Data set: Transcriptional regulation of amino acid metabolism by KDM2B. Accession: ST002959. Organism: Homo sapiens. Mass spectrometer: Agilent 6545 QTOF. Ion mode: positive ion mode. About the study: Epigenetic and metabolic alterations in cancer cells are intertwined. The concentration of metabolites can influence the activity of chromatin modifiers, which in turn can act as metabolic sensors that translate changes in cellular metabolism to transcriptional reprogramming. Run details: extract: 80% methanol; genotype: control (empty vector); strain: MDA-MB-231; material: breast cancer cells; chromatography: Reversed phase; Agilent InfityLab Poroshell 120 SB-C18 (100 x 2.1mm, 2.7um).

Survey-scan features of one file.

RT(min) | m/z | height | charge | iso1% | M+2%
16.93 | 426.4114 | 1.9e5 | - | - | -
16.94 | 326.2683 | 6.0e5 | 1 | 22 | -
16.94 | 322.2950 | 2.1e5 | - | - | -
16.95 | 416.3908 | 5.4e5 | 1 | 33 | -
16.95 | 438.2662 | 4.6e5 | 1 | 29 | 15
16.95 | 454.4429 | 2.7e5 | - | - | -
16.95 | 397.4140 | 2.2e5 | - | - | -
16.96 | 425.4088 | 5.6e5 | - | - | -
16.96 | 321.3147 | 5.5e5 | - | - | -
16.96 | 328.3200 | 4.9e5 | - | - | -
16.96 | 636.5924 | 4.6e5 | 1 | 43 | -
16.96 | 502.2925 | 3.0e5 | - | - | -
16.96 | 395.3984 | 2.9e5 | - | - | -
16.96 | 458.3262 | 2.7e5 | 1 | 32 | -
16.96 | 343.2827 | 1.8e5 | - | - | -
16.96 | 385.2032 | 1.7e5 | - | - | -
16.96 | 398.3736 | 1.5e5 | - | - | -
16.98 | 366.3210 | 5.6e5 | - | - | -
16.98 | 311.2937 | 5.5e5 | - | - | -
16.98 | 381.3827 | 4.7e5 | - | - | -
16.98 | 369.3828 | 4.5e5 | - | - | -
17.00 | 346.3309 | 2.2e5 | - | - | -
17.00 | 183.1009 | 1.8e5 | - | - | -
17.00 | 90.0916 | 1.5e5 | - | - | -
17.01 | 253.2154 | 1.2e6 | 1 | 16 | -
17.01 | 410.3470 | 7.3e5 | - | - | -
17.01 | 272.2574 | 5.2e5 | - | - | -
17.01 | 324.2521 | 3.4e5 | - | - | -
17.01 | 158.0123 | 2.5e5 | - | - | -
17.01 | 323.2555 | 1.7e5 | - | - | -
17.02 | 293.2083 | 3.1e5 | - | - | -
17.02 | 265.2516 | 2.7e5 | - | - | -
17.02 | 963.6355 | 1.8e5 | - | - | -
17.03 | 298.2732 | 5.2e5 | - | - | -
17.03 | 586.5472 | 2.5e5 | - | - | -
17.05 | 330.2086 | 8.6e5 | - | - | -
17.05 | 454.3736 | 6.9e5 | - | - | -
17.05 | 370.2944 | 3.9e5 | - | - | -
17.06 | 498.3993 | 6.5e5 | 1 | 29 | -
17.06 | 157.1332 | 4.1e5 | - | - | -
17.06 | 438.4120 | 3.7e5 | - | - | -
17.06 | 122.9748 | 3.5e5 | - | - | -
17.06 | 700.5040 | 3.4e5 | - | - | -
17.06 | 962.6345 | 2.4e5 | - | - | -
17.06 | 546.4789 | 1.7e5 | - | - | -
17.07 | 380.1970 | 1.3e6 | - | - | -
17.07 | 436.2606 | 1.2e6 | 1 | 19 | -
17.07 | 283.0719 | 3.4e5 | - | - | -
17.07 | 414.3207 | 3.2e5 | 1 | 33 | -
17.07 | 647.6453 | 2.8e5 | 1 | 52 | -
17.07 | 385.1527 | 1.9e5 | - | - | -
17.07 | 335.1647 | 1.7e5 | - | - | -
17.07 | 348.3094 | 1.5e5 | - | - | -
17.08 | 422.2891 | 7.0e5 | 1 | 29 | -
17.08 | 267.2673 | 5.8e5 | - | - | -
17.08 | 542.4242 | 5.3e5 | 1 | 39 | -
17.08 | 127.1114 | 1.6e5 | - | - | -
17.09 | 318.2990 | 1.3e6 | 1 | 19 | -
17.09 | 381.2961 | 8.0e5 | 1 | 27 | -
17.09 | 586.4523 | 7.2e5 | - | - | -
17.09 | 356.3705 | 4.2e5 | - | - | -
17.09 | 458.3472 | 4.2e5 | 1 | 22 | -
17.09 | 404.3717 | 3.4e5 | - | - | -
17.09 | 368.3153 | 3.0e5 | - | - | -
17.09 | 405.2621 | 2.7e5 | - | - | -
17.09 | 301.2728 | 2.3e5 | - | - | -
17.09 | 459.2397 | 2.3e5 | - | - | -
17.09 | 173.0283 | 2.0e5 | - | - | -
17.09 | 424.3048 | 1.8e5 | - | - | -
17.10 | 341.3033 | 1.1e6 | 1 | 24 | -
17.10 | 407.2782 | 3.3e5 | - | - | -
17.10 | 416.2658 | 2.2e5 | - | - | -
17.10 | 174.9878 | 1.8e5 | - | - | -
17.11 | 630.4780 | 5.2e5 | - | - | -
17.11 | 334.2940 | 2.7e5 | - | - | -
17.11 | 268.2709 | 1.5e5 | - | - | -
17.13 | 502.3723 | 3.6e5 | 1 | 36 | -
17.13 | 674.5041 | 1.9e5 | - | - | -
17.14 | 117.0910 | 2.5e5 | - | - | -
17.15 | 295.2740 | 5.7e5 | - | - | -
17.15 | 358.3309 | 2.8e5 | - | - | -
17.15 | 323.2932 | 1.6e5 | - | - | -
17.16 | 326.3048 | 5.2e5 | 1 | 22 | -
17.16 | 590.4259 | 3.4e5 | - | - | -
17.16 | 546.4000 | 3.0e5 | 1 | 39 | -
17.16 | 386.3619 | 1.9e5 | - | - | -
17.16 | 503.3187 | 1.9e5 | - | - | -
17.16 | 534.3325 | 1.9e5 | - | - | -
17.16 | 517.3070 | 1.8e5 | - | - | -
17.17 | 634.4504 | 2.5e5 | 1 | 50 | -
17.17 | 485.2882 | 1.6e5 | - | - | -
17.18 | 303.2521 | 6.2e5 | - | - | -
17.18 | 320.2789 | 5.2e5 | - | - | -
17.18 | 239.1268 | 1.6e5 | - | - | -
17.21 | 250.0856 | 1.0e6 | - | - | -
17.21 | 407.2671 | 6.0e5 | 1 | 23 | -
17.21 | 362.2104 | 4.2e5 | - | - | -
17.22 | 269.2467 | 3.7e5 | - | - | -
17.22 | 466.3787 | 2.2e5 | - | - | -
17.22 | 678.4776 | 1.8e5 | - | - | -
17.22 | 722.5022 | 1.7e5 | - | - | -
17.23 | 129.9795 | 4.4e5 | - | - | -
17.23 | 328.2830 | 2.0e5 | - | - | -
17.23 | 426.3933 | 1.9e5 | - | - | -
17.24 | 492.4043 | 1.2e6 | - | - | -
17.24 | 399.3573 | 4.6e5 | 1 | 41 | -
17.24 | 460.2918 | 2.2e5 | - | - | -
17.24 | 174.9877 | 1.7e5 | - | - | -
17.25 | 440.2665 | 3.4e5 | - | - | -
17.25 | 600.4123 | 2.2e5 | - | - | -
17.25 | 275.1634 | 1.7e5 | - | - | -
17.25 | 247.2047 | 1.6e5 | - | - | -
17.27 | 422.2890 | 4.0e5 | - | - | -
17.27 | 301.2151 | 1.9e5 | - | - | -
17.28 | 367.1316 | 4.2e5 | 1 | 30 | -
17.28 | 130.9874 | 3.4e5 | - | - | -
17.28 | 127.1114 | 2.5e5 | - | - | -
17.28 | 336.3097 | 2.0e5 | - | - | -
17.29 | 321.2393 | 1.5e5 | - | - | -
17.30 | 512.4152 | 8.6e5 | 1 | 31 | -
17.30 | 380.3357 | 4.3e5 | - | - | -
17.31 | 496.3395 | 5.0e5 | 1 | 28 | -
17.32 | 117.1022 | 2.3e5 | - | - | -
17.34 | 177.9800 | 6.7e5 | - | - | -
17.34 | 424.3626 | 5.8e5 | - | - | -
17.34 | 503.1474 | 2.4e5 | 1 | 30 | -
17.35 | 644.4939 | 1.3e6 | 1 | 37 | -
17.35 | 468.3886 | 8.0e5 | 1 | 29 | -
17.35 | 437.4347 | 6.1e5 | - | - | -
17.35 | 272.2572 | 4.7e5 | - | - | -
17.35 | 627.4672 | 1.9e5 | - | - | -
17.35 | 357.2992 | 1.6e5 | - | - | -
17.35 | 504.3191 | 1.5e5 | - | - | -
17.36 | 688.5206 | 8.4e5 | - | - | -
17.36 | 290.2676 | 4.7e5 | - | - | -
17.36 | 422.3239 | 1.8e5 | - | - | -
17.37 | 556.4403 | 1.0e6 | 1 | 28 | -
17.37 | 181.0491 | 8.0e5 | - | - | -
17.37 | 732.5458 | 4.7e5 | - | - | -
17.37 | 776.5732 | 2.7e5 | - | - | -
17.37 | 413.2656 | 2.2e5 | - | - | -
17.37 | 500.3363 | 2.0e5 | - | - | -
17.37 | 398.3620 | 2.0e5 | - | - | -
17.38 | 381.3826 | 5.0e5 | 1 | 30 | -
17.39 | 255.2313 | 1.1e6 | 1 | 18 | -
17.39 | 292.2837 | 5.9e5 | - | - | -
17.39 | 275.2570 | 5.6e5 | - | - | -
17.39 | 111.0804 | 1.9e5 | - | - | -
17.41 | 242.2467 | 1.5e6 | - | - | -
17.41 | 600.4680 | 1.1e6 | 1 | 39 | -
17.41 | 764.5730 | 3.9e5 | - | - | -
17.41 | 689.5238 | 3.0e5 | - | - | -
17.41 | 733.5487 | 2.0e5 | - | - | -
17.41 | 583.4398 | 1.5e5 | - | - | -
17.42 | 682.4865 | 4.2e5 | - | - | -
17.42 | 360.3613 | 2.4e5 | - | - | -
17.42 | 327.2884 | 1.8e5 | - | - | -
17.42 | 289.2520 | 1.7e5 | - | - | -
17.43 | 422.2889 | 3.3e5 | - | - | -
17.43 | 417.3351 | 2.0e5 | - | - | -
17.43 | 319.2840 | 1.9e5 | - | - | -
17.44 | 316.2832 | 1.3e6 | 1 | 22 | -
17.44 | 281.2468 | 7.7e5 | 1 | 20 | -
17.44 | 269.2467 | 7.3e5 | 1 | 23 | -
17.44 | 263.2361 | 4.2e5 | - | - | -
17.44 | 121.9871 | 3.3e5 | - | - | -
17.44 | 750.5567 | 2.7e5 | 1 | 52 | -
17.44 | 765.5762 | 2.4e5 | - | - | -
17.44 | 321.2394 | 2.0e5 | - | - | -
17.44 | 287.2575 | 1.9e5 | - | - | -
17.44 | 399.3464 | 1.8e5 | - | - | -
17.44 | 405.2623 | 1.6e5 | - | - | -
17.44 | 314.2763 | 1.5e5 | - | - | -
17.45 | 380.3358 | 5.6e5 | - | - | -
17.45 | 129.9795 | 4.5e5 | - | - | -
17.45 | 414.4106 | 4.1e5 | - | - | -
17.45 | 117.0910 | 2.2e5 | - | - | -
17.45 | 295.2735 | 1.8e5 | - | - | -
17.46 | 302.2679 | 2.2e5 | - | - | -
17.48 | 736.5398 | 8.6e5 | 1 | 49 | -
17.48 | 424.3625 | 5.8e5 | - | - | -
17.48 | 286.2732 | 3.1e5 | - | - | -
17.48 | 348.2737 | 2.8e5 | - | - | -
17.48 | 512.4737 | 2.6e5 | - | - | -
17.48 | 301.2732 | 1.6e5 | - | - | -
17.49 | 468.3886 | 4.4e5 | - | - | -
17.49 | 219.0466 | 4.1e5 | - | - | -
17.49 | 710.5178 | 2.0e5 | - | - | -
17.49 | 334.2940 | 2.0e5 | - | - | -
17.49 | 162.0056 | 1.6e5 | - | - | -
17.50 | 414.2994 | 6.7e5 | 1 | 35 | -
17.50 | 473.4562 | 2.0e5 | - | - | -
17.50 | 325.3094 | 1.8e5 | - | - | -
17.51 | 389.2679 | 3.7e5 | 1 | 23 | -
17.51 | 91.0392 | 2.7e5 | - | - | -
17.51 | 323.2559 | 1.6e5 | - | - | -
17.52 | 387.3648 | 6.6e5 | - | - | -
17.52 | 567.4973 | 5.0e5 | - | - | -
17.52 | 554.1743 | 3.7e5 | - | - | -
17.52 | 269.2256 | 2.7e5 | - | - | -
17.52 | 342.3358 | 1.7e5 | - | - | -
17.53 | 496.3390 | 1.3e6 | 1 | 26 | -
17.53 | 388.3410 | 6.4e5 | - | - | -
17.53 | 340.3201 | 4.0e5 | - | - | -
17.53 | 416.3727 | 3.0e5 | - | - | -
17.53 | 357.3101 | 2.4e5 | - | - | -
17.53 | 604.3353 | 1.8e5 | - | - | -
17.54 | 534.4344 | 6.5e5 | 1 | 41 | -
17.54 | 280.2629 | 6.4e5 | - | - | -
17.54 | 329.2679 | 1.9e5 | - | - | -
17.54 | 300.2888 | 1.6e5 | - | - | -
17.54 | 415.4150 | 1.5e5 | - | - | -
17.56 | 386.3618 | 7.8e5 | - | - | -
17.56 | 208.0106 | 2.8e5 | - | - | -
17.56 | 520.4356 | 2.5e5 | - | - | -
17.56 | 587.3085 | 1.8e5 | - | - | -
17.57 | 397.3778 | 1.6e5 | - | - | -
17.59 | 340.3473 | 2.8e5 | - | - | -
17.60 | 482.3681 | 1.8e5 | - | - | -
17.61 | 314.2683 | 5.5e5 | - | - | -
17.61 | 317.2674 | 2.7e5 | - | - | -
17.63 | 334.2941 | 3.2e5 | - | - | -
17.64 | 344.3147 | 2.3e5 | - | - | -
17.64 | 497.2774 | 1.6e5 | - | - | -
17.64 | 321.2394 | 1.5e5 | - | - | -
17.64 | 253.2520 | 1.5e5 | - | - | -
17.65 | 492.3222 | 1.2e6 | - | - | -
17.65 | 316.2833 | 8.5e5 | - | - | -
17.65 | 313.2732 | 8.4e5 | - | - | -
17.65 | 255.2313 | 6.7e5 | - | - | -
17.65 | 272.2573 | 6.2e5 | - | - | -
17.65 | 526.4892 | 5.3e5 | - | - | -
17.65 | 350.3257 | 4.5e5 | - | - | -
17.65 | 441.2969 | 4.4e5 | 1 | 30 | -
17.65 | 520.3533 | 3.2e5 | - | - | -
17.65 | 298.2731 | 1.7e5 | - | - | -
17.65 | 468.3528 | 1.5e5 | - | - | -
17.66 | 368.4244 | 8.0e5 | 1 | 30 | -
17.66 | 472.4530 | 5.3e5 | - | - | -
17.66 | 493.4066 | 3.9e5 | - | - | -
17.66 | 275.1634 | 2.4e5 | - | - | -
17.66 | 287.2359 | 2.2e5 | - | - | -
17.67 | 539.5418 | 1.1e6 | - | - | -
17.67 | 443.4452 | 5.2e5 | - | - | -
17.67 | 327.2993 | 4.6e5 | - | - | -
17.67 | 251.0458 | 3.5e5 | - | - | -
17.67 | 185.1643 | 2.4e5 | - | - | -
17.67 | 211.1797 | 1.7e5 | - | - | -
17.67 | 220.1818 | 1.6e5 | - | - | -
17.67 | 354.4087 | 1.5e5 | - | - | -
17.68 | 465.3755 | 1.2e6 | - | - | -
17.68 | 181.0491 | 4.9e5 | - | - | -
17.70 | 522.4363 | 4.0e5 | - | - | -
17.70 | 786.5984 | 2.1e5 | - | - | -
17.70 | 413.4180 | 2.1e5 | - | - | -
17.70 | 306.2990 | 2.0e5 | - | - | -
17.70 | 399.4016 | 1.9e5 | - | - | -
17.70 | 384.3462 | 1.8e5 | - | - | -
17.71 | 442.4411 | 1.4e6 | - | - | -
17.71 | 519.4046 | 1.6e5 | - | - | -
17.72 | 300.2889 | 5.7e5 | - | - | -
17.73 | 582.5922 | 9.3e5 | - | - | -
17.73 | 270.2785 | 1.6e5 | - | - | -
17.74 | 597.4551 | 3.6e5 | - | - | -
17.74 | 381.3826 | 2.6e5 | - | - | -
17.74 | 641.4828 | 2.3e5 | - | - | -
17.74 | 243.1946 | 1.7e5 | - | - | -
17.75 | 702.5341 | 9.7e5 | 1 | 31 | -
17.75 | 367.3351 | 5.6e5 | - | - | -
17.75 | 746.5603 | 5.2e5 | 1 | 42 | -
17.75 | 269.2581 | 2.6e5 | - | - | -
17.75 | 377.3253 | 2.1e5 | - | - | -
17.75 | 494.1714 | 1.7e5 | - | - | -
17.76 | 394.3516 | 8.1e5 | 1 | 26 | -
17.76 | 91.0564 | 3.5e5 | - | - | -
17.76 | 583.5953 | 3.5e5 | - | - | -
17.76 | 790.5884 | 2.1e5 | 1 | 43 | -
17.76 | 392.2056 | 2.0e5 | - | - | -
17.78 | 610.6226 | 6.9e5 | 1 | 44 | 13
17.78 | 439.3806 | 3.8e5 | - | - | -
17.78 | 579.5808 | 1.6e5 | - | - | -
17.79 | 457.4610 | 1.4e6 | - | - | -
17.79 | 200.1637 | 9.9e5 | 1 | 15 | -
17.79 | 509.5043 | 8.8e5 | 1 | 42 | -
17.79 | 309.2889 | 7.6e5 | - | - | -
17.79 | 344.2245 | 7.0e5 | 1 | 26 | -
17.79 | 468.4574 | 5.1e5 | - | - | -
17.79 | 600.4125 | 4.2e5 | - | - | -
17.79 | 258.2785 | 4.0e5 | - | - | -
17.79 | 413.4074 | 2.1e5 | - | - | -
17.79 | 347.2973 | 2.1e5 | - | - | -
17.79 | 576.5181 | 1.9e5 | - | - | -
17.79 | 286.2732 | 1.7e5 | - | - | -
17.79 | 587.3998 | 1.6e5 | - | - | -
17.79 | 466.4431 | 1.5e5 | - | - | -
17.79 | 403.3518 | 1.5e5 | - | - | -
17.80 | 251.2364 | 4.5e5 | - | - | -
17.80 | 293.1737 | 2.0e5 | - | - | -
17.80 | 417.2989 | 1.6e5 | - | - | -
17.81 | 549.4901 | 4.8e5 | - | - | -
17.81 | 553.4289 | 4.5e5 | - | - | -
17.81 | 346.2941 | 3.1e5 | - | - | -
17.81 | 311.2936 | 2.1e5 | - | - | -
17.81 | 327.2883 | 1.6e5 | - | - | -
17.82 | 522.3496 | 1.4e6 | 1 | 35 | -
17.82 | 469.4617 | 2.1e5 | - | - | -
17.82 | 564.3977 | 1.9e5 | - | - | -
17.82 | 316.3105 | 1.8e5 | - | - | -
17.82 | 353.2216 | 1.5e5 | - | - | -
17.83 | 509.3189 | 6.5e5 | 1 | 30 | -
17.83 | 458.4381 | 2.8e5 | - | - | -
17.83 | 578.4124 | 2.3e5 | - | - | -
17.83 | 139.0416 | 1.7e5 | - | - | -
17.83 | 392.2867 | 1.7e5 | - | - | -
17.85 | 399.3463 | 1.6e5 | - | - | -
17.85 | 481.4731 | 1.5e5 | - | - | -
17.86 | 301.3206 | 2.8e5 | - | - | -
17.87 | 269.2467 | 3.0e5 | - | - | -
17.87 | 117.0910 | 1.8e5 | - | - | -
17.89 | 299.2575 | 1.3e6 | - | - | -
17.89 | 316.2833 | 9.2e5 | 1 | 18 | -
17.89 | 297.2777 | 3.2e5 | - | - | -
17.89 | 330.2992 | 2.8e5 | - | - | -
17.89 | 201.0056 | 2.5e5 | - | - | -
17.89 | 237.0783 | 1.8e5 | - | - | -
17.89 | 488.3929 | 1.6e5 | - | - | -
17.89 | 121.1010 | 1.6e5 | - | - | -
17.90 | 548.4873 | 1.1e6 | - | - | -
17.90 | 354.3357 | 6.2e5 | 1 | 33 | -
17.90 | 242.2109 | 5.7e5 | - | - | -
17.90 | 130.1588 | 5.4e5 | - | - | -
17.90 | 367.3353 | 4.6e5 | 1 | 31 | -
17.90 | 300.2888 | 4.5e5 | - | - | -
17.90 | 586.3983 | 4.0e5 | - | - | -
17.90 | 94.0653 | 3.1e5 | - | - | -
17.90 | 180.0505 | 1.7e5 | - | - | -
17.90 | 358.3310 | 1.5e5 | - | - | -
17.90 | 669.5320 | 1.5e5 | - | - | -
17.90 | 323.3050 | 1.5e5 | - | - | -
17.92 | 127.0724 | 1.8e5 | - | - | -
17.93 | 269.2580 | 1.8e5 | - | - | -
17.94 | 97.0650 | 2.5e5 | - | - | -
17.95 | 370.3669 | 4.3e5 | - | - | -
17.95 | 353.3400 | 3.9e5 | - | - | -
17.95 | 229.1982 | 3.2e5 | - | - | -
17.95 | 139.0417 | 1.9e5 | - | - | -
17.96 | 587.5480 | 5.8e5 | - | - | -
17.96 | 403.3513 | 3.7e5 | 1 | 39 | -
17.96 | 231.2132 | 2.4e5 | - | - | -
17.96 | 169.0854 | 2.3e5 | - | - | -
17.96 | 531.4612 | 2.0e5 | - | - | -
17.96 | 388.3680 | 1.6e5 | - | - | -
17.96 | 689.5733 | 1.6e5 | - | - | -
17.96 | 83.0859 | 1.5e5 | - | - | -
17.97 | 216.1590 | 8.1e5 | 1 | 13 | -
17.97 | 349.2575 | 6.0e5 | - | - | -
17.97 | 506.4205 | 4.5e5 | - | - | -
17.97 | 215.1633 | 3.3e5 | - | - | -
17.97 | 437.2236 | 2.2e5 | - | - | -
17.97 | 734.6320 | 1.8e5 | - | - | -
17.97 | 914.8192 | 1.8e5 | - | - | -
17.97 | 674.5627 | 1.8e5 | - | - | -
18.00 | 454.4426 | 8.8e5 | - | - | -
18.00 | 730.4505 | 4.0e5 | 1 | 50 | -
18.00 | 981.7978 | 2.6e5 | - | - | -
18.00 | 504.4428 | 2.4e5 | - | - | -
18.00 | 645.5111 | 2.3e5 | 1 | 48 | -
18.00 | 450.3561 | 2.2e5 | 1 | 48 | -
18.00 | 406.3030 | 1.8e5 | - | - | -
18.01 | 116.1433 | 9.8e5 | - | - | -
18.01 | 386.3039 | 8.2e5 | - | - | -
18.01 | 546.4786 | 6.3e5 | - | - | -
18.01 | 526.4891 | 6.1e5 | - | - | -
18.01 | 385.3481 | 5.2e5 | - | - | -
18.01 | 673.5646 | 4.2e5 | - | - | -
18.01 | 383.3505 | 4.2e5 | 1 | 28 | -
18.01 | 86.0968 | 4.1e5 | - | - | -
18.01 | 400.3778 | 3.8e5 | - | - | -
18.01 | 928.8348 | 3.5e5 | 1 | 83 | -
18.01 | 536.1645 | 3.4e5 | 1 | 42 | 28
18.01 | 441.2968 | 3.1e5 | - | - | -
18.01 | 498.4690 | 2.5e5 | - | - | -
18.01 | 632.4979 | 2.0e5 | - | - | -
18.01 | 455.3119 | 1.6e5 | - | - | -
18.01 | 333.2434 | 1.6e5 | - | - | -
18.01 | 398.2402 | 1.5e5 | - | - | -
18.01 | 341.3045 | 1.5e5 | - | - | -
18.02 | 478.3888 | 1.2e6 | - | - | -
18.02 | 372.3732 | 4.0e5 | - | - | -
18.02 | 904.8211 | 2.6e5 | - | - | -
18.02 | 107.0524 | 2.2e5 | - | - | -
18.02 | 397.3670 | 2.1e5 | - | - | -
18.02 | 108.0809 | 1.8e5 | - | - | -
18.02 | 326.3411 | 1.7e5 | - | - | -
18.02 | 351.2884 | 1.6e5 | - | - | -
18.03 | 476.4125 | 1.4e6 | 1 | 36 | -
18.03 | 511.4706 | 9.7e5 | 1 | 41 | -
18.03 | 470.4747 | 9.3e5 | - | - | -
18.03 | 401.3807 | 5.8e5 | 1 | 26 | -
18.03 | 324.3250 | 4.9e5 | - | - | -
